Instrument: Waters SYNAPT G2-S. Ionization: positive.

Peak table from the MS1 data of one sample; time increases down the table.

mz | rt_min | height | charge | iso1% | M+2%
226.180 | 2.14 | 4.7e2 | - | - | -
457.087 | 2.14 | 4.4e2 | - | - | -
229.118 | 2.14 | 4.4e2 | - | - | -
223.143 | 2.14 | 4.2e2 | - | - | -
538.160 | 2.14 | 4.2e2 | - | - | -
214.107 | 2.14 | 3.9e2 | - | - | -
473.083 | 2.14 | 3.9e2 | - | - | -
180.087 | 2.16 | 1.6e3 | - | - | -
226.081 | 2.16 | 1.6e3 | - | - | -
172.039 | 2.16 | 1.5e3 | - | - | -
215.102 | 2.16 | 1.4e3 | - | - | -
687.205 | 2.16 | 1.2e3 | - | - | -
149.059 | 2.16 | 1.1e3 | - | - | -
187.123 | 2.16 | 1.1e3 | - | - | -
255.072 | 2.16 | 1.0e3 | - | - | -
167.057 | 2.16 | 9.2e2 | - | - | -
319.125 | 2.16 | 8.7e2 | - | - | -
246.133 | 2.16 | 6.7e2 | - | - | -
415.035 | 2.16 | 6.5e2 | - | - | -
372.236 | 2.16 | 6.5e2 | - | - | -
204.067 | 2.16 | 6.5e2 | - | - | -
147.055 | 2.16 | 6.3e2 | - | - | -
310.145 | 2.16 | 6.0e2 | - | - | -
120.044 | 2.16 | 5.3e2 | - | - | -
264.119 | 2.16 | 5.1e2 | - | - | -
163.042 | 2.16 | 4.8e2 | - | - | -
356.070 | 2.16 | 4.7e2 | - | - | -
125.096 | 2.16 | 4.2e2 | - | - | -
161.107 | 2.19 | 1.8e3 | - | - | -
118.122 | 2.19 | 1.7e3 | - | - | -
259.078 | 2.19 | 1.4e3 | 1 | 26 | -
182.081 | 2.19 | 7.3e2 | - | - | -
374.252 | 2.19 | 6.4e2 | - | - | -
197.092 | 2.19 | 5.9e2 | - | - | -
216.123 | 2.19 | 5.5e2 | - | - | -
194.080 | 2.19 | 5.1e2 | - | - | -
191.081 | 2.19 | 4.8e2 | - | - | -
203.109 | 2.19 | 4.5e2 | - | - | -
172.133 | 2.19 | 4.5e2 | - | - | -
236.977 | 2.19 | 4.0e2 | - | - | -
181.033 | 2.20 | 1.3e3 | - | - | -
227.101 | 2.20 | 1.0e3 | - | - | -
283.115 | 2.20 | 6.1e2 | - | - | -
298.199 | 2.20 | 5.8e2 | - | - | -
272.093 | 2.20 | 4.8e2 | - | - | -
145.048 | 2.20 | 4.1e2 | - | - | -
174.148 | 2.22 | 1.4e3 | - | - | -
190.061 | 2.22 | 1.2e3 | - | - | -
241.040 | 2.22 | 7.8e2 | - | - | -
259.098 | 2.22 | 6.6e2 | - | - | -
136.075 | 2.22 | 5.8e2 | - | - | -
184.096 | 2.22 | 5.5e2 | - | - | -
116.049 | 2.22 | 4.8e2 | - | - | -
471.088 | 2.22 | 3.9e2 | - | - | -
169.133 | 2.24 | 1.5e3 | - | - | -
170.092 | 2.24 | 1.2e3 | - | - | -
355.069 | 2.24 | 9.6e2 | - | - | -
226.143 | 2.24 | 7.6e2 | - | - | -
281.050 | 2.24 | 7.5e2 | - | - | -
334.117 | 2.24 | 6.9e2 | - | - | -
266.137 | 2.24 | 6.3e2 | - | - | -
198.112 | 2.24 | 5.4e2 | - | - | -
212.090 | 2.24 | 5.3e2 | - | - | -
837.235 | 2.24 | 5.2e2 | - | - | -
162.111 | 2.24 | 4.4e2 | - | - | -
205.099 | 2.24 | 4.0e2 | - | - | -
248.089 | 2.24 | 3.9e2 | - | - | -
128.027 | 2.24 | 3.7e2 | - | - | -
179.081 | 2.25 | 1.4e3 | - | - | -
202.107 | 2.25 | 9.3e2 | - | - | -
208.071 | 2.25 | 9.2e2 | - | - | -
335.099 | 2.25 | 7.5e2 | - | - | -
339.074 | 2.25 | 7.5e2 | - | - | -
378.147 | 2.25 | 6.6e2 | - | - | -
779.142 | 2.25 | 5.1e2 | - | - | -
487.062 | 2.25 | 5.1e2 | - | - | -
209.153 | 2.25 | 4.7e2 | - | - | -
113.023 | 2.25 | 4.4e2 | - | - | -
151.123 | 2.25 | 4.2e2 | - | - | -
235.133 | 2.25 | 4.1e2 | - | - | -
243.102 | 2.25 | 4.1e2 | - | - | -
223.145 | 2.25 | 4.1e2 | - | - | -
139.050 | 2.27 | 1.9e3 | - | - | -
146.117 | 2.27 | 1.8e3 | 1 | 17 | -
355.044 | 2.27 | 1.8e3 | - | - | -
180.101 | 2.27 | 1.6e3 | - | - | -
271.092 | 2.27 | 1.4e3 | 1 | 29 | -
227.102 | 2.27 | 1.1e3 | - | - | -
143.041 | 2.27 | 8.3e2 | - | - | -
298.201 | 2.27 | 7.2e2 | - | - | -
219.113 | 2.27 | 6.4e2 | - | - | -
707.126 | 2.27 | 4.6e2 | - | - | -
229.101 | 2.27 | 3.8e2 | - | - | -
159.019 | 2.29 | 6.4e2 | - | - | -
410.179 | 2.29 | 6.3e2 | - | - | -
253.154 | 2.29 | 5.0e2 | - | - | -
243.098 | 2.31 | 5.3e2 | - | - | -
781.147 | 2.31 | 4.1e2 | - | - | -
197.006 | 2.32 | 1.0e3 | - | - | -
232.154 | 2.32 | 9.4e2 | - | - | -
170.035 | 2.32 | 7.8e2 | - | - | -
137.060 | 2.32 | 7.4e2 | - | - | -
257.046 | 2.32 | 6.9e2 | - | - | -
301.139 | 2.32 | 6.2e2 | - | - | -
705.129 | 2.32 | 5.2e2 | 1 | 64 | -
188.091 | 2.32 | 4.2e2 | - | - | -
340.065 | 2.32 | 3.9e2 | - | - | -
178.024 | 2.34 | 1.1e3 | - | - | -
449.105 | 2.34 | 9.9e2 | 1 | 27 | -
122.024 | 2.34 | 9.3e2 | - | - | -
200.091 | 2.34 | 8.7e2 | - | - | -
513.090 | 2.34 | 7.2e2 | - | - | -
136.076 | 2.34 | 6.0e2 | - | - | -
116.107 | 2.34 | 4.7e2 | - | - | -
211.996 | 2.34 | 4.5e2 | - | - | -
156.521 | 2.34 | 3.9e2 | - | - | -
257.030 | 2.36 | 1.7e3 | - | - | -
612.180 | 2.36 | 1.5e3 | - | - | -
130.086 | 2.36 | 1.4e3 | - | - | -
364.023 | 2.36 | 1.1e3 | - | - | -
178.089 | 2.36 | 9.6e2 | - | - | -
196.998 | 2.36 | 7.6e2 | - | - | -
144.139 | 2.36 | 4.0e2 | - | - | -
348.044 | 2.37 | 1.3e3 | 1 | 28 | 27
218.138 | 2.37 | 1.3e3 | - | - | -
165.102 | 2.37 | 6.5e2 | - | - | -
537.164 | 2.37 | 6.3e2 | - | - | -
314.091 | 2.37 | 5.3e2 | - | - | -
328.078 | 2.37 | 4.6e2 | - | - | -
779.152 | 2.37 | 4.3e2 | - | - | -
239.138 | 2.39 | 7.0e2 | - | - | -
249.057 | 2.39 | 6.6e2 | - | - | -
198.043 | 2.39 | 5.7e2 | - | - | -
136.039 | 2.39 | 4.8e2 | - | - | -
269.112 | 2.39 | 4.7e2 | - | - | -
190.106 | 2.39 | 4.0e2 | - | - | -
164.070 | 2.39 | 3.9e2 | - | - | -
162.092 | 2.39 | 3.7e2 | - | - | -
802.211 | 2.39 | 3.7e2 | - | - | -
241.052 | 2.41 | 1.9e3 | 1 | 29 | -
475.137 | 2.41 | 1.4e3 | 1 | 21 | -
633.181 | 2.41 | 1.1e3 | 1 | 21 | -
226.037 | 2.41 | 8.3e2 | - | - | -
298.114 | 2.41 | 7.2e2 | - | - | -
231.141 | 2.41 | 6.3e2 | - | - | -
810.199 | 2.41 | 4.3e2 | - | - | -
186.075 | 2.43 | 1.1e3 | - | - | -
282.133 | 2.43 | 8.7e2 | - | - | -
219.113 | 2.43 | 6.9e2 | - | - | -
207.116 | 2.43 | 5.2e2 | - | - | -
497.118 | 2.43 | 4.8e2 | - | - | -
111.091 | 2.43 | 4.3e2 | - | - | -
167.069 | 2.43 | 3.8e2 | - | - | -
192.138 | 2.43 | 3.8e2 | - | - | -
168.066 | 2.43 | 3.8e2 | - | - | -
687.198 | 2.45 | 1.4e3 | - | - | -
230.138 | 2.45 | 7.2e2 | - | - | -
272.062 | 2.45 | 5.7e2 | - | - | -
791.224 | 2.45 | 5.5e2 | 1 | 41 | -
133.032 | 2.45 | 5.3e2 | - | - | -
259.095 | 2.45 | 4.9e2 | - | - | -
204.071 | 2.45 | 4.1e2 | - | - | -
416.262 | 2.45 | 4.0e2 | - | - | -
800.237 | 2.45 | 3.9e2 | - | - | -
538.160 | 2.45 | 3.9e2 | - | - | -
225.124 | 2.45 | 3.8e2 | - | - | -
671.134 | 2.45 | 3.8e2 | - | - | -
720.715 | 2.47 | 5.4e2 | - | - | -
243.049 | 2.47 | 4.9e2 | - | - | -
611.181 | 2.51 | 1.8e3 | - | - | -
688.197 | 2.51 | 7.8e2 | - | - | -
121.039 | 2.51 | 6.8e2 | - | - | -
391.017 | 2.51 | 4.7e2 | - | - | -
655.161 | 2.51 | 4.1e2 | - | - | -
148.112 | 2.52 | 7.9e2 | - | - | -
241.271 | 2.52 | 4.6e2 | - | - | -
174.091 | 2.52 | 3.9e2 | - | - | -
641.691 | 2.52 | 3.8e2 | - | - | -
207.147 | 2.52 | 3.8e2 | - | - | -
163.111 | 2.52 | 3.7e2 | - | - | -
175.122 | 2.54 | 1.5e3 | - | - | -
186.112 | 2.54 | 1.1e3 | - | - | -
799.735 | 2.54 | 5.1e2 | - | - | -
156.065 | 2.54 | 4.4e2 | - | - | -
808.250 | 2.56 | 1.3e3 | 1 | 39 | -
762.217 | 2.56 | 9.9e2 | - | - | -
192.101 | 2.56 | 9.5e2 | - | - | -
729.726 | 2.56 | 6.8e2 | - | - | -
140.107 | 2.56 | 5.7e2 | - | - | -
375.041 | 2.56 | 5.5e2 | - | - | -
449.101 | 2.56 | 4.8e2 | - | - | -
837.234 | 2.56 | 4.4e2 | - | - | -
132.101 | 2.56 | 3.9e2 | - | - | -
339.064 | 2.57 | 1.8e3 | - | - | -
279.133 | 2.57 | 1.7e3 | 1 | 18 | -
835.237 | 2.57 | 1.6e3 | - | - | -
237.123 | 2.57 | 1.4e3 | - | - | -
181.060 | 2.57 | 8.0e2 | - | - | -
191.118 | 2.57 | 7.8e2 | - | - | -
283.127 | 2.57 | 6.8e2 | - | - | -
128.070 | 2.57 | 5.4e2 | - | - | -
110.035 | 2.57 | 5.1e2 | - | - | -
161.136 | 2.57 | 5.1e2 | - | - | -
233.127 | 2.57 | 5.1e2 | - | - | -
168.033 | 2.57 | 5.0e2 | - | - | -
335.123 | 2.57 | 4.8e2 | - | - | -
113.024 | 2.57 | 4.7e2 | - | - | -
108.011 | 2.57 | 4.7e2 | - | - | -
834.751 | 2.57 | 4.6e2 | - | - | -
651.208 | 2.57 | 4.5e2 | - | - | -
835.747 | 2.57 | 4.4e2 | - | - | -
209.118 | 2.57 | 3.9e2 | - | - | -
355.048 | 2.59 | 1.1e3 | - | - | -
755.729 | 2.59 | 5.9e2 | - | - | -
137.107 | 2.59 | 4.6e2 | - | - | -
729.227 | 2.61 | 1.1e3 | - | - | -
116.045 | 2.61 | 1.0e3 | - | - | -
105.033 | 2.61 | 6.4e2 | - | - | -
835.759 | 2.61 | 4.3e2 | - | - | -
180.065 | 2.61 | 4.2e2 | - | - | -
650.207 | 2.63 | 1.9e3 | - | - | -
538.160 | 2.63 | 3.7e2 | - | - | -
118.065 | 2.64 | 9.2e2 | - | - | -
836.234 | 2.64 | 8.1e2 | 1 | 36 | -
100.076 | 2.64 | 4.9e2 | - | - | -
135.117 | 2.64 | 4.1e2 | - | - | -
200.106 | 2.64 | 3.8e2 | - | - | -
387.124 | 2.66 | 1.1e3 | - | - | -
177.054 | 2.66 | 6.5e2 | - | - | -
184.096 | 2.66 | 4.6e2 | - | - | -
177.127 | 2.66 | 3.9e2 | - | - | -
650.707 | 2.66 | 3.8e2 | - | - | -
270.169 | 2.68 | 1.3e3 | - | - | -
252.158 | 2.68 | 9.8e2 | - | - | -
109.064 | 2.68 | 5.6e2 | - | - | -
307.019 | 2.68 | 5.2e2 | - | - | -
322.997 | 2.68 | 4.0e2 | - | - | -
206.117 | 2.68 | 3.9e2 | - | - | -
160.042 | 2.69 | 5.8e2 | - | - | -
501.050 | 2.72 | 1.2e3 | - | - | -
160.076 | 2.72 | 1.1e3 | - | - | -
163.122 | 2.72 | 4.8e2 | - | - | -
151.095 | 2.72 | 3.9e2 | - | - | -
106.029 | 2.74 | 3.9e2 | - | - | -
233.092 | 2.77 | 1.3e3 | - | - | -
135.055 | 2.77 | 1.1e3 | - | - | -
473.550 | 2.79 | 7.3e2 | - | - | -
226.143 | 2.79 | 6.1e2 | - | - | -
603.067 | 2.81 | 5.5e2 | - | - | -
443.055 | 2.81 | 5.4e2 | - | - | -
355.070 | 2.81 | 4.6e2 | - | - | -
793.562 | 2.81 | 4.0e2 | - | - | -
792.569 | 2.81 | 3.8e2 | - | - | -
126.066 | 2.83 | 9.6e2 | - | - | -
471.555 | 2.83 | 8.5e2 | - | - | -
609.054 | 2.83 | 6.8e2 | - | - | -
449.047 | 2.83 | 4.0e2 | - | - | -
393.049 | 2.84 | 1.1e3 | - | - | -
191.116 | 2.84 | 4.4e2 | - | - | -
658.065 | 2.84 | 4.3e2 | 1 | 67 | -
391.052 | 2.86 | 1.2e3 | - | - | -
472.554 | 2.86 | 1.1e3 | - | - | -
473.552 | 2.86 | 1.1e3 | - | - | -
445.053 | 2.86 | 1.1e3 | - | - | -
712.064 | 2.86 | 8.3e2 | - | - | -
378.148 | 2.86 | 7.1e2 | - | - | -
603.061 | 2.86 | 6.6e2 | - | - | -
551.059 | 2.86 | 6.5e2 | - | - | -
498.057 | 2.86 | 6.2e2 | - | - | -
550.062 | 2.86 | 5.7e2 | - | - | -
740.564 | 2.86 | 5.4e2 | - | - | -
285.046 | 2.86 | 5.4e2 | - | - | -
341.045 | 2.86 | 4.1e2 | - | - | -
326.379 | 2.86 | 3.7e2 | - | - | -
606.059 | 2.88 | 1.4e3 | - | - | -
713.064 | 2.88 | 1.4e3 | - | - | -
170.092 | 2.88 | 9.3e2 | - | - | -
474.551 | 2.88 | 6.3e2 | - | - | -
139.058 | 2.88 | 6.0e2 | - | - | -
470.554 | 2.88 | 4.9e2 | - | - | -
418.552 | 2.88 | 4.2e2 | - | - | -
605.061 | 2.89 | 1.3e3 | - | - | -
552.057 | 2.89 | 1.1e3 | - | - | -
554.056 | 2.89 | 1.1e3 | 1 | 43 | -
715.060 | 2.89 | 1.1e3 | - | - | -
442.058 | 2.89 | 9.5e2 | - | - | -
503.049 | 2.89 | 9.5e2 | - | - | -
604.062 | 2.89 | 7.5e2 | - | - | -
821.069 | 2.89 | 6.4e2 | - | - | -
389.056 | 2.89 | 5.9e2 | - | - | -
739.565 | 2.89 | 4.9e2 | - | - | -
607.058 | 2.91 | 1.3e3 | - | - | -
714.062 | 2.91 | 1.1e3 | - | - | -
450.046 | 2.91 | 8.7e2 | - | - | -
819.072 | 2.91 | 8.1e2 | - | - | -
177.043 | 2.91 | 7.2e2 | - | - | -
179.040 | 2.91 | 7.2e2 | - | - | -
470.558 | 2.91 | 7.0e2 | - | - | -
495.062 | 2.91 | 6.2e2 | - | - | -
339.048 | 2.91 | 6.0e2 | - | - | -
287.044 | 2.91 | 4.9e2 | - | - | -
710.067 | 2.91 | 4.0e2 | - | - | -
817.072 | 2.91 | 3.9e2 | - | - | -
553.056 | 2.93 | 1.1e3 | - | - | -
342.044 | 2.93 | 9.6e2 | - | - | -
608.057 | 2.93 | 9.1e2 | - | - | -
835.244 | 2.93 | 7.0e2 | - | - | -
283.049 | 2.93 | 4.7e2 | - | - | -
433.110 | 2.93 | 3.7e2 | - | - | -
336.052 | 2.95 | 1.3e3 | - | - | -
711.067 | 2.95 | 9.1e2 | 1 | 72 | -
395.046 | 2.95 | 7.1e2 | - | - | -
556.053 | 2.95 | 4.6e2 | - | - | -
610.051 | 2.95 | 3.9e2 | - | - | -
552.060 | 2.96 | 8.8e2 | - | - | -
716.059 | 2.96 | 5.3e2 | 1 | 73 | -
182.048 | 2.99 | 7.9e2 | - | - | -
836.227 | 2.99 | 3.8e2 | 1 | 69 | -
281.052 | 3.01 | 4.0e2 | - | - | -
227.139 | 3.03 | 3.8e2 | - | - | -
107.049 | 3.04 | 1.7e3 | - | - | -
178.053 | 3.04 | 1.2e3 | - | - | -
459.473 | 3.04 | 8.7e2 | - | - | -
128.049 | 3.04 | 6.8e2 | - | - | -
836.236 | 3.04 | 6.0e2 | 1 | 44 | -
186.075 | 3.04 | 5.8e2 | - | - | -
130.062 | 3.04 | 5.7e2 | - | - | -
125.071 | 3.04 | 5.1e2 | - | - | -
164.037 | 3.04 | 4.7e2 | - | - | -
174.055 | 3.04 | 4.5e2 | - | - | -
209.128 | 3.04 | 3.9e2 | - | - | -
434.115 | 3.04 | 3.9e2 | - | - | -
119.049 | 3.06 | 1.7e3 | - | - | -
147.061 | 3.06 | 9.8e2 | - | - | -
171.076 | 3.06 | 5.5e2 | - | - | -
125.096 | 3.06 | 4.6e2 | - | - | -
331.132 | 3.06 | 4.1e2 | - | - | -
121.101 | 3.06 | 3.9e2 | - | - | -
200.035 | 3.06 | 3.7e2 | - | - | -
224.091 | 3.08 | 1.6e3 | - | - | -
126.055 | 3.08 | 9.9e2 | - | - | -
219.113 | 3.08 | 9.8e2 | - | - | -
137.060 | 3.08 | 9.6e2 | - | - | -
246.073 | 3.08 | 9.4e2 | - | - | -
203.109 | 3.08 | 7.2e2 | - | - | -
262.047 | 3.08 | 7.0e2 | - | - | -
192.065 | 3.08 | 6.0e2 | - | - | -
198.112 | 3.08 | 5.7e2 | - | - | -
261.094 | 3.08 | 5.7e2 | - | - | -
168.066 | 3.08 | 5.0e2 | - | - | -
203.052 | 3.08 | 4.6e2 | - | - | -
292.163 | 3.08 | 4.4e2 | - | - | -
300.180 | 3.08 | 4.2e2 | - | - | -
166.072 | 3.08 | 4.1e2 | - | - | -
225.109 | 3.08 | 3.9e2 | - | - | -
194.081 | 3.08 | 3.9e2 | - | - | -
146.117 | 3.09 | 1.8e3 | - | - | -
251.139 | 3.09 | 1.6e3 | - | - | -
172.097 | 3.09 | 1.2e3 | - | - | -
179.070 | 3.09 | 9.6e2 | - | - | -
398.252 | 3.09 | 8.6e2 | 1 | 30 | -
258.083 | 3.09 | 6.1e2 | - | - | -
126.091 | 3.09 | 5.9e2 | - | - | -
232.117 | 3.09 | 5.2e2 | - | - | -
149.095 | 3.09 | 5.1e2 | - | - | -
233.128 | 3.09 | 4.9e2 | - | - | -
230.102 | 3.09 | 4.8e2 | - | - | -
122.060 | 3.09 | 4.7e2 | - | - | -
202.108 | 3.09 | 4.7e2 | - | - | -
200.128 | 3.09 | 4.4e2 | - | - | -
191.143 | 3.09 | 4.3e2 | - | - | -
205.097 | 3.09 | 4.3e2 | - | - | -
220.135 | 3.09 | 4.2e2 | - | - | -
273.048 | 3.09 | 4.1e2 | - | - | -
137.095 | 3.09 | 4.0e2 | - | - | -
114.055 | 3.09 | 3.9e2 | - | - | -
107.085 | 3.09 | 3.7e2 | - | - | -
184.042 | 3.09 | 3.7e2 | - | - | -
192.102 | 3.11 | 1.4e3 | 1 | 18 | 46
212.091 | 3.11 | 6.6e2 | - | - | -
181.133 | 3.11 | 6.3e2 | - | - | -
326.195 | 3.11 | 5.6e2 | - | - | -
416.263 | 3.11 | 4.9e2 | - | - | -
269.094 | 3.13 | 9.8e2 | - | - | -
255.133 | 3.13 | 9.5e2 | - | - | -
181.097 | 3.13 | 8.8e2 | - | - | -
239.138 | 3.13 | 8.6e2 | - | - | -
550.627 | 3.13 | 7.0e2 | 1 | 43 | -
269.149 | 3.13 | 6.6e2 | - | - | -
196.097 | 3.13 | 6.6e2 | - | - | -
182.117 | 3.13 | 6.0e2 | - | - | -
315.137 | 3.13 | 5.8e2 | - | - | -
238.144 | 3.13 | 5.1e2 | - | - | -
259.165 | 3.13 | 5.1e2 | - | - | -
244.058 | 3.13 | 4.8e2 | - | - | -
182.081 | 3.13 | 4.8e2 | - | - | -
190.143 | 3.13 | 4.7e2 | - | - | -
238.105 | 3.13 | 4.6e2 | - | - | -
296.159 | 3.13 | 4.3e2 | - | - | -
164.106 | 3.13 | 4.0e2 | - | - | -
